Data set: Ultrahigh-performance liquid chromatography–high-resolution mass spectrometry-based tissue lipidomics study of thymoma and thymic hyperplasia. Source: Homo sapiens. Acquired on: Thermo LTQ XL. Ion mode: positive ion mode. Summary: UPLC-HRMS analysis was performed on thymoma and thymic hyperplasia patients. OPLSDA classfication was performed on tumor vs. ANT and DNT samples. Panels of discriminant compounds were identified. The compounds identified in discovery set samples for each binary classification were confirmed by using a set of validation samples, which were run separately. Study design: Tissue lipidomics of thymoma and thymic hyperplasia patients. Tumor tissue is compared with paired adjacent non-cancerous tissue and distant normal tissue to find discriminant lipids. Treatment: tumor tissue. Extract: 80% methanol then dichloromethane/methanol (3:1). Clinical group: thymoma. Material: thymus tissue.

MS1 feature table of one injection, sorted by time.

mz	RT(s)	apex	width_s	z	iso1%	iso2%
482.288	80	3.4e4	7	1	27	-
625.531	80	2.8e4	7	1	39	-
482.293	80	2.2e4	10	1	41	-
245.233	80	2.0e4	15	-	-	-
707.500	80	1.9e4	6	1	46	-
147.076	80	1.7e4	8	-	-	-
353.265	80	1.4e4	6	-	-	-
482.282	81	2.2e4	6	-	-	-
482.370	81	2.2e4	6	-	-	-
482.276	81	1.8e4	7	-	-	-
983.606	82	1.0e5	9	-	-	-
369.310	82	3.3e4	6	1	22	-
1007.606	82	2.9e4	10	1	52	-
240.268	82	2.4e4	6	-	-	-
273.493	82	1.6e4	17	-	-	-
1009.621	82	1.6e4	10	1	52	-
429.368	82	1.5e4	5	1	26	-
296.294	83	2.4e4	8	1	15	-
508.374	84	1.2e5	7	1	19	-
534.353	84	3.5e4	8	1	20	-
302.305	86	6.1e4	10	1	10	-
628.191	86	2.2e4	6	1	45	22
461.271	86	1.4e4	16	-	-	-
538.384	87	1.9e4	7	-	-	-
184.073	88	1.3e5	9	-	-	-
426.466	88	9.3e4	6	1	19	-
498.353	88	4.4e4	6	1	19	-
216.063	88	2.6e4	8	-	-	-
536.405	88	1.5e4	8	1	29	-
460.268	90	5.8e4	18	-	-	-
492.343	91	2.2e4	6	1	17	-
482.418	91	2.1e4	8	1	25	-
747.529	91	1.4e4	9	2	74	-
725.516	92	1.7e4	7	2	95	-
703.505	95	2.4e4	7	2	65	-
115.122	97	5.1e4	17	-	-	-
681.492	97	3.4e4	6	2	58	-
436.340	97	1.8e4	13	1	26	-
116.143	98	1.8e4	15	-	-	-
659.479	99	4.4e4	6	2	69	-
